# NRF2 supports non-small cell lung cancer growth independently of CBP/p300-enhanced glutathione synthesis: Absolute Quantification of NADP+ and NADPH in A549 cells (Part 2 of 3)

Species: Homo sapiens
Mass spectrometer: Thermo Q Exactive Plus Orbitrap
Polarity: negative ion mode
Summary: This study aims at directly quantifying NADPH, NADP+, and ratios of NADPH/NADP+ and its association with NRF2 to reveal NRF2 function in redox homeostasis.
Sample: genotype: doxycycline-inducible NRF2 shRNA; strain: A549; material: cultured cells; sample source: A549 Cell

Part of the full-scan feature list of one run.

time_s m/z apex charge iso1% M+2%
33 867.521 2.5e5 - - -
33 68.783 2.5e5 - - -
33 93.476 2.2e5 - - -
33 604.015 1.6e6 - - -
33 809.525 1.4e6 - - -
33 272.013 1.2e6 - - -
33 325.184 1.1e6 - - -
33 288.008 1.0e6 - - -
33 96.759 8.9e5 - - -
33 865.029 8.7e5 - - -
33 563.014 8.0e5 - - -
33 821.504 7.3e5 - - -
33 638.009 7.3e5 - - -
33 370.011 6.0e5 - - -
33 810.026 5.9e5 - - -
33 673.030 5.3e5 - - -
33 831.538 4.9e5 - - -
33 854.998 4.3e5 - - -
33 597.007 3.5e5 - - -
33 116.973 2.0e5 - - -
33 64.808 1.9e5 - - -
34 704.110 1.9e6 - - -
34 797.543 1.9e6 - - -
34 79.452 1.7e6 - - -
34 761.013 1.6e6 - - -
34 265.148 1.6e6 - - -
34 447.271 1.2e6 - - -
34 744.014 9.2e5 2 56 -
34 786.114 8.1e5 - - -
34 101.025 7.5e5 - - -
34 323.096 5.3e5 - - -
34 703.512 4.0e5 - - -
34 88.564 3.9e5 - - -
34 790.536 3.9e5 - - -
34 137.761 3.8e5 - - -
34 683.011 3.6e5 - - -
34 628.478 3.4e5 - - -
34 447.036 3.2e5 - - -
34 600.025 3.0e5 - - -
34 483.046 2.9e5 - - -
34 873.030 2.8e5 - - -
34 85.595 2.2e5 - - -
34 311.169 1.3e6 - - -
34 838.546 1.2e6 - - -
34 529.273 7.8e5 - - -
34 592.029 5.2e5 - - -
34 873.985 3.8e5 - - -
34 319.039 3.0e5 - - -
34 365.032 2.7e5 - - -
34 281.249 1.3e6 - - -
34 261.059 1.2e6 - - -
34 85.030 6.5e5 - - -
34 872.539 3.9e5 - - -
34 129.006 3.3e5 - - -
34 343.062 3.1e5 - - -
34 153.017 8.9e5 - - -
34 757.042 5.9e5 - - -
34 297.153 4.2e5 - - -
34 95.014 3.1e5 - - -
35 310.151 1.2e6 - - -
35 583.246 7.9e5 - - -
35 206.005 7.7e5 - - -
35 665.250 5.8e5 - - -
35 119.035 4.2e5 - - -
35 183.076 3.1e5 - - -
35 705.113 3.0e5 - - -
35 89.025 1.4e6 - - -
35 141.006 1.3e6 - - -
35 501.242 1.1e6 - - -
35 141.029 9.3e5 - - -
35 241.093 5.0e5 - - -
35 304.990 4.4e5 - - -
35 222.999 3.9e5 - - -
35 211.082 3.8e5 - - -
35 401.041 2.9e5 - - -
35 419.240 1.7e6 - - -
35 720.012 1.3e6 2 45 -
35 891.025 1.1e6 - - -
35 750.980 1.1e6 - - -
35 550.998 1.0e6 - - -
35 780.505 9.0e5 - - -
35 161.046 8.5e5 - - -
35 403.083 8.4e5 - - -
35 223.035 8.2e5 - - -
35 879.547 8.1e5 - - -
35 791.025 7.0e5 - - -
35 826.017 6.9e5 - - -
35 674.037 6.7e5 2 47 -
35 540.080 5.2e5 - - -
35 708.031 4.8e5 - - -
35 608.091 4.5e5 - - -
35 577.005 4.0e5 - - -
35 867.017 3.8e5 - - -
35 131.035 3.3e5 - - -
36 768.524 1.8e6 - - -
36 822.007 1.5e6 - - -
36 657.498 1.4e6 - - -
36 645.519 1.3e6 - - -
36 698.501 1.2e6 - - -
36 862.004 1.1e6 - - -
